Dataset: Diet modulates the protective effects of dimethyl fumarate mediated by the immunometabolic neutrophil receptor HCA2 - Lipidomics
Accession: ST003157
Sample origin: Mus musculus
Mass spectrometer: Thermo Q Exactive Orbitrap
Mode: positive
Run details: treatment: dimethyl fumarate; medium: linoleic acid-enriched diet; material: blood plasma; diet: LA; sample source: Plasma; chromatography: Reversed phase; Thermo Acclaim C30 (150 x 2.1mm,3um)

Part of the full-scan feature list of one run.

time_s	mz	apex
876	667.526	3.1e6
876	794.642	1.3e6
876	665.586	1.2e6
876	972.733	1.2e6
876	829.590	1.0e6
876	617.582	4.3e5
879	411.346	1.0e7
879	439.377	8.3e6
879	796.618	2.5e6
879	872.649	1.6e6
883	846.631	6.1e6
883	1446.180	5.2e6
883	828.645	4.1e6
883	1620.284	1.1e6
883	802.573	7.0e5
883	855.665	6.5e5
885	780.588	8.9e6
885	2055.177	8.0e6
885	1716.327	6.4e6
885	1637.331	6.0e6
885	1639.345	4.8e6
885	851.636	4.8e6
885	1231.514	4.3e6
885	876.681	3.5e6
885	1593.263	3.3e6
885	836.164	3.0e6
885	1682.332	2.8e6
885	1659.307	2.0e6
885	1664.330	1.5e6
885	1679.325	1.5e6
885	1311.497	1.2e6
885	1677.817	1.2e6
885	1641.330	1.1e6
885	1644.793	1.0e6
885	853.641	1.0e6
885	1676.314	9.1e5
885	1690.830	8.9e5
885	1692.327	8.4e5
885	870.160	7.2e5
885	718.609	7.0e5
885	897.634	5.7e5
889	795.673	2.5e6
889	1654.320	1.9e6
889	815.768	1.4e6
889	872.730	8.1e5
889	1609.298	6.7e5
889	1679.821	5.8e5
892	1506.898	9.8e6
892	732.588	4.6e6
892	1631.325	2.7e6
892	962.718	2.4e6
892	1589.613	2.1e6
892	1577.618	1.8e6
892	744.625	1.7e6
892	1545.264	1.7e6
892	1635.318	1.5e6
892	782.649	8.8e5
892	893.622	6.5e5
896	971.640	2.2e6
896	591.570	1.9e6
896	1603.305	1.8e6
896	585.429	1.3e6
896	1182.775	1.3e6
896	431.387	1.2e6
896	808.622	1.1e6
896	890.662	9.8e5
896	620.596	7.2e5
896	602.587	6.5e5
896	1482.215	5.2e5
900	812.614	1.2e7
900	842.661	7.5e6
900	1625.285	3.6e6
900	1600.352	2.0e6
900	1228.996	1.4e6
900	864.644	1.3e6
900	1230.484	1.2e6
900	1263.493	1.1e6
900	1039.628	1.0e6
900	1263.994	8.4e5
900	994.723	8.2e5
900	920.643	8.0e5
900	1297.487	4.6e5
900	780.553	4.2e5
900	828.584	4.1e5
900	1108.619	2.6e5
902	1622.329	7.6e6
902	906.616	2.5e6
902	1627.289	1.8e6
902	880.601	1.8e6
902	1599.276	1.7e6
902	819.694	1.6e6
902	1216.994	1.1e6
902	1217.975	1.0e6
902	1690.317	9.8e5
902	1281.840	8.8e5
902	1578.298	8.2e5
902	787.594	7.7e5
902	787.730	7.6e5
902	576.570	6.6e5
902	1693.277	5.6e5
902	769.657	5.5e5
902	771.640	5.4e5
902	828.678	5.2e5
902	854.605	4.5e5
902	824.136	3.9e5
902	644.529	3.7e5
902	1658.309	3.4e5
902	787.788	3.0e5
906	877.638	7.4e6
906	1596.313	5.1e6
906	756.591	2.6e6
906	1598.326	2.4e6
906	945.626	1.8e6
906	1574.331	1.5e6
906	804.587	1.5e6
906	825.622	1.4e6
906	894.629	9.3e5
906	1569.271	7.0e5
906	750.576	6.6e5
906	1591.245	5.0e5
906	867.609	4.6e5
906	1081.598	4.6e5
906	810.154	4.5e5
906	1614.232	4.3e5
906	1027.627	3.4e5
906	962.614	3.3e5
906	617.567	3.2e5
906	959.640	3.1e5
906	1042.593	2.4e5
908	800.652	1.1e7
908	782.607	8.4e6
908	641.587	2.0e6
908	670.635	1.6e6
908	854.667	1.5e6
908	654.566	1.1e6
908	1013.613	1.1e6
908	826.569	8.3e5
908	935.595	2.8e5
908	1149.591	2.6e5
912	1642.339	9.9e6
912	1619.328	7.8e6
912	892.680	4.5e6
912	839.699	3.9e6
912	1648.300	3.5e6
912	612.608	3.3e6
912	668.596	2.3e6
912	628.603	1.4e6
912	659.523	1.4e6
912	648.629	1.2e6
912	914.662	8.5e5
912	664.588	7.6e5
912	1632.306	7.3e5
912	646.613	5.8e5
912	832.582	5.5e5
912	1634.321	5.0e5
912	1687.307	4.7e5
912	836.615	4.6e5
912	1755.301	2.9e5
912	1480.216	2.6e5
915	669.543	2.1e6
915	900.651	1.6e6
915	685.537	1.4e6
915	1217.824	9.5e5
915	861.683	9.5e5
915	680.584	8.3e5
915	774.602	6.1e5
915	1036.626	6.1e5
915	890.621	4.2e5
915	1212.870	3.4e5
915	988.735	3.0e5
915	898.666	2.5e5
918	1195.841	7.1e5
918	832.631	6.6e5
921	996.743	7.1e5
923	529.462	4.0e6
923	671.523	2.5e6
923	758.608	2.2e6
923	666.568	2.0e6
923	806.612	1.4e6
923	569.455	1.2e6
923	617.588	7.5e5
923	545.457	6.5e5
923	473.399	5.5e5
923	780.590	5.4e5
923	546.463	4.5e5
923	555.582	4.1e5
923	828.590	3.1e5
923	802.573	2.6e5
923	920.711	2.5e5
923	1487.942	2.4e5
923	850.570	2.3e5
926	604.603	6.5e6
926	1590.310	2.1e6
926	970.727	1.6e6
926	586.593	1.1e6
926	874.634	7.3e5
926	888.647	7.2e5
926	1010.612	4.6e5
926	622.614	4.2e5
926	864.607	2.5e5
926	1078.600	2.3e5
929	866.664	3.9e6
929	850.669	3.7e6
929	695.559	1.5e6
929	654.640	1.5e6
929	872.651	7.0e5
929	690.604	5.5e5
929	636.630	3.0e5
929	1020.764	2.8e5
932	837.680	7.9e6
932	906.260	2.5e6
932	657.544	4.7e5
932	813.766	3.0e5
932	631.528	3.0e5
932	864.687	2.9e5
934	826.669	3.4e6
934	905.669	1.4e6
934	647.520	1.2e6
934	973.658	5.3e5
934	642.566	5.0e5
934	1041.645	3.6e5
934	1175.606	2.5e5
934	922.661	2.2e5
936	1109.633	2.8e5
936	831.699	2.7e5
936	685.437	2.6e5
938	868.680	4.3e6
938	890.663	6.0e5
938	711.556	3.0e5
938	1079.901	2.9e5
938	958.651	2.4e5
939	1498.939	1.4e6
939	1520.921	8.6e5
939	1515.966	6.6e5
939	618.581	3.2e5
939	1339.887	2.5e5
942	1053.647	2.2e5
944	827.703	8.8e6
944	688.623	4.7e6
944	666.641	3.2e6
944	789.686	2.9e6
944	849.684	2.2e6
944	593.600	1.7e6
944	808.624	9.4e5
944	615.582	9.0e5
944	811.666	7.4e5
944	917.673	6.1e5
944	972.745	5.5e5
944	648.630	4.2e5
944	643.604	3.2e5
944	988.740	2.9e5
944	985.660	2.8e5
944	830.605	2.4e5
944	946.728	2.3e5
946	832.665	2.0e6
946	656.597	1.5e6
946	784.624	1.2e6
946	834.679	1.2e6
946	992.764	8.0e5
946	1014.746	5.7e5
946	616.605	5.4e5
946	792.672	4.5e5
946	752.621	4.2e5
946	756.616	3.8e5
946	650.646	3.6e5
946	810.687	3.6e5
949	841.718	5.4e5
949	705.502	3.6e5
949	796.668	3.5e5
949	634.615	3.4e5
949	596.545	2.9e5
949	812.700	2.7e5
949	618.528	2.4e5
952	669.544	7.4e5
952	619.603	6.2e5
954	662.607	3.9e6
954	640.625	3.4e6
954	746.607	1.8e6
954	804.649	8.1e5
954	622.614	6.5e5
954	895.700	2.7e5
954	857.686	2.3e5
957	833.710	3.2e6
957	684.650	2.6e6
957	846.705	1.9e6
957	782.607	1.2e6
957	855.693	1.0e6
957	1463.284	8.5e5
957	902.700	8.3e5
957	874.667	6.7e5
957	780.672	6.2e5
957	808.662	4.2e5
957	798.683	4.1e5
957	768.589	4.1e5
957	618.618	3.5e5
957	936.673	2.5e5
957	677.548	2.4e5
957	924.683	2.2e5
960	891.654	8.1e6
960	959.642	2.5e6
960	1624.343	2.2e6
960	1027.630	1.7e6
960	1095.617	1.2e6
960	839.638	1.1e6
960	908.644	1.0e6
960	881.625	8.7e5
960	905.670	6.9e5
960	1602.361	6.7e5
960	824.168	5.8e5
960	764.592	5.0e5
960	1669.361	5.0e5
960	973.656	4.9e5
960	1224.008	4.7e5
960	1258.501	4.7e5
960	964.736	4.3e5
960	630.580	4.2e5
960	976.630	3.8e5
960	806.687	3.0e5
960	733.595	2.9e5
960	858.163	2.8e5
960	1044.618	2.8e5
960	892.154	2.8e5
960	852.644	2.8e5
960	1110.638	2.7e5
960	860.732	2.7e5
960	836.617	2.6e5
960	1112.606	2.3e5
960	1085.586	2.3e5
963	830.663	1.3e6
963	827.670	9.4e5
963	1163.606	5.5e5
963	1041.645	5.0e5
963	949.612	3.9e5
963	1231.593	3.2e5
963	1017.600	3.1e5
963	1177.621	2.5e5
963	833.624	2.1e5
963	1153.576	2.1e5
966	829.266	7.6e5
972	810.636	8.2e5
972	888.649	7.1e5
972	1622.346	3.4e5
975	798.680	1.1e7
975	618.617	5.7e6
975	852.686	4.4e6
975	671.557	2.4e6
975	737.569	1.1e6
975	732.613	1.1e6
975	876.683	1.0e6
975	619.526	9.0e5
975	600.606	8.9e5
975	806.601	6.5e5
975	643.602	6.0e5
975	650.645	5.3e5
975	616.603	3.8e5
975	828.584	3.8e5
977	758.604	3.9e6
977	830.705	3.6e6
977	828.679	3.1e6
977	1459.208	3.0e6
977	784.620	3.0e6
977	668.652	2.9e6
977	1310.102	2.5e6
977	631.563	1.8e6
977	666.601	1.3e6
977	1258.075	1.3e6
977	834.635	9.3e5
977	880.675	8.4e5
977	780.588	8.0e5
977	802.568	4.3e5
977	617.583	3.7e5
977	879.514	2.7e5
977	634.612	2.4e5
977	579.532	2.3e5
980	684.611	8.4e6
980	1316.056	6.3e6
980	729.523	3.7e6
980	697.606	2.9e6
980	827.699	2.6e6
980	1284.090	2.4e6
980	698.602	2.3e6
980	776.651	2.1e6
980	605.548	1.4e6
980	1301.247	1.4e6
980	645.543	1.3e6
980	865.497	1.2e6
980	1368.067	1.0e6
980	797.509	9.6e5
980	640.585	9.1e5
980	1301.216	8.8e5
980	746.511	8.5e5
980	933.486	7.4e5
980	325.016	6.7e5
980	719.494	6.4e5
980	325.267	5.6e5
980	1001.473	5.1e5
980	743.538	3.9e5
980	699.633	3.4e5
980	712.644	3.4e5
980	666.636	3.3e5
